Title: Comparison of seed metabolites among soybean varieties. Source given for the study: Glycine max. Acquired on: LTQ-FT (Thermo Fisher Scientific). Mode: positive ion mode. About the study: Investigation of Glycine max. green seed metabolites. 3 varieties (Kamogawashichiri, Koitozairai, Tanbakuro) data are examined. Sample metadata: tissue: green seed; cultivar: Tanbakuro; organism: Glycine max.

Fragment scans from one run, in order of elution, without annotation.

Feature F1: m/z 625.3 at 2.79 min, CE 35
| m/z | rel. int. |
|---|---|
| 607.3 | 100 |
| 413.2 | 63 |
| 608.3 | 27 |
| 395.3 | 21 |
| 414.3 | 15 |
| 593.2 | 13 |
| 381.3 | 12 |
| 594.3 | 8 |
| 411.2 | 8 |
| 195.2 | 6 |
| 609.5 | 6 |
| 396.4 | 5 |
| 412.5 | 4 |
| 321.2 | 3 |

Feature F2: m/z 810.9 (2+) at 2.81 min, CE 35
| m/z | rel. int. |
|---|---|
| 736.6 | 100 |
| 680.0 | 54 |
| 1164.6 | 19 |
| 737.5 | 17 |
| 722.6 | 17 |
| 788.2 | 15 |
| 681.1 | 14 |
| 1165.6 | 12 |
| 665.9 | 12 |
| 1065.5 | 9 |
| 666.6 | 8 |
| 1221.7 | 8 |
| 793.7 | 6 |
| 1222.7 | 5 |

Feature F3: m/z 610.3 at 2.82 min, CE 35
| m/z | rel. int. |
|---|---|
| 448.3 | 100 |
| 397.3 | 96 |
| 398.3 | 27 |
| 449.3 | 26 |
| 577.3 | 25 |
| 195.1 | 16 |
| 436.3 | 14 |
| 368.2 | 13 |
| 365.3 | 11 |
| 396.6 | 10 |
| 236.2 | 9 |
| 578.3 | 7 |
| 366.3 | 6 |
| 450.3 | 5 |

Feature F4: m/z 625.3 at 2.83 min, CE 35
| m/z | rel. int. |
|---|---|
| 607.3 | 100 |
| 413.2 | 58 |
| 608.4 | 27 |
| 395.4 | 16 |
| 593.3 | 16 |
| 381.3 | 10 |
| 414.4 | 9 |
| 195.1 | 5 |
| 594.3 | 4 |
| 353.5 | 3 |
| 411.3 | 3 |
| 396.4 | 3 |
| 322.3 | 3 |
| 382.3 | 3 |

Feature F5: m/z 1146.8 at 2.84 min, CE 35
| m/z | rel. int. |
|---|---|
| 1101.5 | 100 |
| 1102.6 | 15 |
| 1043.5 | 12 |
| 665.4 | 4 |

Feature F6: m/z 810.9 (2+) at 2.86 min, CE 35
| m/z | rel. int. |
|---|---|
| 736.6 | 100 |
| 680.5 | 33 |
| 679.8 | 32 |
| 737.6 | 24 |
| 1164.5 | 18 |
| 788.2 | 17 |
| 723.1 | 12 |
| 666.5 | 11 |
| 1165.7 | 11 |
| 665.8 | 9 |
| 722.4 | 9 |
| 1065.5 | 9 |
| 1221.6 | 7 |
| 1066.5 | 6 |

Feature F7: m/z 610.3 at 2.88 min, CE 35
| m/z | rel. int. |
|---|---|
| 448.3 | 100 |
| 397.3 | 97 |
| 398.3 | 25 |
| 449.3 | 25 |
| 577.3 | 23 |
| 195.2 | 14 |
| 436.2 | 13 |
| 368.3 | 10 |
| 365.4 | 10 |
| 578.3 | 7 |
| 236.2 | 6 |
| 399.4 | 5 |
| 366.3 | 4 |
| 174.2 | 4 |

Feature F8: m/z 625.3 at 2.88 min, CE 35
| m/z | rel. int. |
|---|---|
| 607.3 | 100 |
| 413.2 | 60 |
| 608.4 | 39 |
| 593.3 | 19 |
| 395.4 | 18 |
| 414.4 | 15 |
| 381.3 | 9 |
| 411.2 | 8 |
| 609.4 | 6 |
| 195.1 | 5 |
| 396.3 | 4 |
| 594.3 | 4 |
| 363.3 | 4 |
| 322.0 | 3 |

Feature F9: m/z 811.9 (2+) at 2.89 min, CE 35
| m/z | rel. int. |
|---|---|
| 736.7 | 100 |
| 680.1 | 59 |
| 737.5 | 18 |
| 788.1 | 16 |
| 1164.6 | 14 |
| 722.7 | 14 |
| 666.1 | 13 |
| 1165.6 | 12 |
| 681.0 | 12 |
| 1221.6 | 9 |
| 1065.5 | 8 |
| 1222.7 | 6 |
| 723.7 | 5 |
| 793.6 | 5 |

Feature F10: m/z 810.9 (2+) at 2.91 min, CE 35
| m/z | rel. int. |
|---|---|
| 736.6 | 100 |
| 680.1 | 48 |
| 737.5 | 21 |
| 788.1 | 20 |
| 722.6 | 17 |
| 1165.6 | 16 |
| 1164.6 | 15 |
| 665.9 | 13 |
| 681.1 | 12 |
| 1065.6 | 11 |
| 666.6 | 9 |
| 793.1 | 9 |
| 1221.7 | 8 |
| 1066.7 | 6 |

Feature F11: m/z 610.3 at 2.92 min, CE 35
| m/z | rel. int. |
|---|---|
| 397.3 | 100 |
| 448.3 | 98 |
| 398.3 | 26 |
| 577.3 | 23 |
| 449.3 | 23 |
| 195.1 | 15 |
| 368.1 | 12 |
| 436.3 | 12 |
| 365.3 | 11 |
| 578.4 | 9 |
| 236.1 | 9 |
| 366.3 | 4 |
| 395.3 | 4 |
| 450.4 | 4 |

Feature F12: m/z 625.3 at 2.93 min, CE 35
| m/z | rel. int. |
|---|---|
| 607.3 | 100 |
| 413.4 | 46 |
| 608.4 | 36 |
| 593.3 | 21 |
| 395.4 | 19 |
| 381.3 | 10 |
| 414.4 | 9 |
| 412.7 | 6 |
| 411.3 | 5 |
| 396.4 | 5 |
| 195.1 | 5 |
| 594.3 | 4 |
| 382.3 | 4 |
| 448.4 | 3 |

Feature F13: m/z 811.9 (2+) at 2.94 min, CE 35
| m/z | rel. int. |
|---|---|
| 736.7 | 100 |
| 680.2 | 56 |
| 737.6 | 20 |
| 1164.6 | 16 |
| 666.2 | 16 |
| 788.2 | 15 |
| 681.1 | 13 |
| 722.6 | 13 |
| 1165.6 | 12 |
| 793.7 | 9 |
| 1221.6 | 9 |
| 1065.5 | 9 |
| 1222.6 | 6 |
| 1066.5 | 5 |

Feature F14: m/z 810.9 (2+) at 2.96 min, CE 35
| m/z | rel. int. |
|---|---|
| 737.1 | 100 |
| 736.3 | 88 |
| 680.6 | 56 |
| 679.9 | 55 |
| 1164.6 | 31 |
| 722.7 | 29 |
| 666.0 | 27 |
| 788.2 | 20 |
| 1165.6 | 19 |
| 1221.6 | 17 |
| 1065.5 | 15 |
| 1166.7 | 9 |
| 1222.6 | 9 |
| 794.1 | 8 |

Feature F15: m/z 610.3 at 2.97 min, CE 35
| m/z | rel. int. |
|---|---|
| 397.3 | 100 |
| 448.3 | 90 |
| 449.4 | 23 |
| 398.3 | 21 |
| 577.3 | 21 |
| 365.4 | 15 |
| 195.1 | 15 |
| 436.2 | 14 |
| 578.3 | 12 |
| 236.2 | 9 |
| 368.3 | 8 |
| 395.3 | 5 |
| 434.3 | 4 |
| 348.2 | 4 |

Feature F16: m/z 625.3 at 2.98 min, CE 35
| m/z | rel. int. |
|---|---|
| 607.3 | 100 |
| 413.3 | 54 |
| 608.5 | 29 |
| 395.3 | 18 |
| 414.3 | 13 |
| 593.3 | 12 |
| 381.4 | 8 |
| 396.3 | 5 |
| 411.4 | 4 |
| 609.5 | 4 |
| 594.4 | 4 |
| 363.4 | 3 |
| 294.3 | 3 |
| 195.2 | 3 |

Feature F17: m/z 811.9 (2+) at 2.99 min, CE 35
| m/z | rel. int. |
|---|---|
| 736.6 | 100 |
| 680.1 | 52 |
| 737.5 | 19 |
| 1164.5 | 18 |
| 722.7 | 17 |
| 788.1 | 14 |
| 666.1 | 13 |
| 793.2 | 10 |
| 681.1 | 10 |
| 1165.6 | 9 |
| 1065.5 | 8 |
| 1221.6 | 7 |
| 1222.6 | 6 |
| 727.7 | 6 |

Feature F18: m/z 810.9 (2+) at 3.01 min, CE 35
| m/z | rel. int. |
|---|---|
| 736.7 | 100 |
| 680.1 | 62 |
| 722.6 | 23 |
| 737.6 | 23 |
| 1164.6 | 18 |
| 666.1 | 17 |
| 788.7 | 12 |
| 788.0 | 12 |
| 1065.5 | 10 |
| 1165.6 | 9 |
| 1221.7 | 8 |
| 727.8 | 8 |
| 681.1 | 8 |
| 793.2 | 8 |

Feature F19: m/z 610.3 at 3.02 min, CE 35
| m/z | rel. int. |
|---|---|
| 397.3 | 100 |
| 448.2 | 99 |
| 449.2 | 28 |
| 577.4 | 26 |
| 398.4 | 25 |
| 195.1 | 14 |
| 365.2 | 14 |
| 436.1 | 14 |
| 396.5 | 12 |
| 368.2 | 12 |
| 236.2 | 8 |
| 578.4 | 7 |
| 366.3 | 6 |
| 450.4 | 5 |

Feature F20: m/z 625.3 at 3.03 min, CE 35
| m/z | rel. int. |
|---|---|
| 607.3 | 100 |
| 413.3 | 54 |
| 608.3 | 33 |
| 593.2 | 15 |
| 395.3 | 14 |
| 414.4 | 10 |
| 594.3 | 10 |
| 411.2 | 9 |
| 381.2 | 7 |
| 363.3 | 5 |
| 195.1 | 5 |
| 396.3 | 5 |
| 450.3 | 3 |
| 448.4 | 3 |

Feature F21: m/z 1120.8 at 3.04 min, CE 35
| m/z | rel. int. |
|---|---|
| 1102.6 | 100 |
| 666.4 | 43 |
| 665.4 | 22 |
| 1101.5 | 19 |
| 1044.7 | 17 |
| 1044.0 | 13 |
| 1085.0 | 7 |
| 1085.7 | 6 |
| 647.8 | 6 |
| 860.2 | 5 |
| 894.6 | 4 |
| 1084.3 | 4 |
| 893.6 | 4 |
| 892.9 | 4 |

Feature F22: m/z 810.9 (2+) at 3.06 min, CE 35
| m/z | rel. int. |
|---|---|
| 736.6 | 100 |
| 680.0 | 54 |
| 737.4 | 22 |
| 665.9 | 17 |
| 1165.6 | 15 |
| 1164.6 | 13 |
| 722.6 | 13 |
| 1221.7 | 12 |
| 728.0 | 11 |
| 681.0 | 10 |
| 788.1 | 10 |
| 1065.6 | 9 |
| 738.1 | 8 |
| 667.0 | 8 |

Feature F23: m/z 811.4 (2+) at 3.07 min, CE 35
| m/z | rel. int. |
|---|---|
| 736.7 | 100 |
| 680.1 | 65 |
| 1164.6 | 20 |
| 737.6 | 20 |
| 722.7 | 14 |
| 793.8 | 12 |
| 681.2 | 12 |
| 666.7 | 11 |
| 788.6 | 10 |
| 1165.6 | 10 |
| 787.9 | 8 |
| 1221.5 | 8 |
| 1065.5 | 8 |
| 665.9 | 8 |

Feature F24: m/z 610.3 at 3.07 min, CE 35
| m/z | rel. int. |
|---|---|
| 397.3 | 100 |
| 448.3 | 91 |
| 398.3 | 23 |
| 577.3 | 22 |
| 449.3 | 22 |
| 195.2 | 15 |
| 368.2 | 12 |
| 365.3 | 11 |
| 436.2 | 11 |
| 578.3 | 10 |
| 236.2 | 8 |
| 450.3 | 5 |
| 366.4 | 4 |
| 399.4 | 4 |

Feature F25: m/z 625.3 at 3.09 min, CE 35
| m/z | rel. int. |
|---|---|
| 607.3 | 100 |
| 413.2 | 60 |
| 608.4 | 29 |
| 593.4 | 21 |
| 395.3 | 13 |
| 381.2 | 13 |
| 414.2 | 12 |
| 411.3 | 6 |
| 396.4 | 5 |
| 195.2 | 5 |
| 382.2 | 4 |
| 448.2 | 3 |
| 605.4 | 2 |
| 450.4 | 2 |

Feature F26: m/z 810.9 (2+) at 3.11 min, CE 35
| m/z | rel. int. |
|---|---|
| 736.6 | 100 |
| 680.1 | 67 |
| 737.6 | 22 |
| 788.2 | 18 |
| 1164.6 | 18 |
| 666.1 | 17 |
| 722.7 | 17 |
| 681.2 | 14 |
| 1165.5 | 12 |
| 1221.6 | 10 |
| 793.6 | 9 |
| 1065.5 | 8 |
| 1222.7 | 7 |
| 994.6 | 6 |

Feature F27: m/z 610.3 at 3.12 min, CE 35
| m/z | rel. int. |
|---|---|
| 397.2 | 100 |
| 448.3 | 90 |
| 398.3 | 22 |
| 577.3 | 21 |
| 449.3 | 21 |
| 195.2 | 15 |
| 365.2 | 13 |
| 436.2 | 12 |
| 368.3 | 11 |
| 578.3 | 9 |
| 236.3 | 6 |
| 366.3 | 4 |
| 395.2 | 4 |
| 399.3 | 4 |

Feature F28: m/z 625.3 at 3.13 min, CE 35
| m/z | rel. int. |
|---|---|
| 607.4 | 100 |
| 413.2 | 60 |
| 608.5 | 41 |
| 395.4 | 21 |
| 414.3 | 14 |
| 593.5 | 13 |
| 381.3 | 11 |
| 594.5 | 7 |
| 411.4 | 6 |
| 396.3 | 4 |
| 195.2 | 4 |
| 363.5 | 3 |
| 609.4 | 3 |

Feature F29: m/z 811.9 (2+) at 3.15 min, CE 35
| m/z | rel. int. |
|---|---|
| 736.7 | 100 |
| 680.1 | 60 |
| 737.6 | 21 |
| 722.7 | 18 |
| 666.1 | 16 |
| 1164.5 | 15 |
| 681.2 | 15 |
| 1165.6 | 11 |
| 787.9 | 10 |
| 793.3 | 8 |
| 788.6 | 8 |
| 1065.6 | 7 |
| 1221.6 | 7 |
| 728.1 | 5 |

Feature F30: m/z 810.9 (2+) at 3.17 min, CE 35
| m/z | rel. int. |
|---|---|
| 736.6 | 100 |
| 679.8 | 36 |
| 680.4 | 32 |
| 1164.6 | 18 |
| 788.2 | 17 |
| 737.5 | 14 |
| 666.0 | 14 |
| 1165.6 | 11 |
| 1221.7 | 10 |
| 722.4 | 10 |
| 1065.5 | 10 |
| 793.2 | 9 |
| 723.1 | 8 |
| 681.2 | 8 |
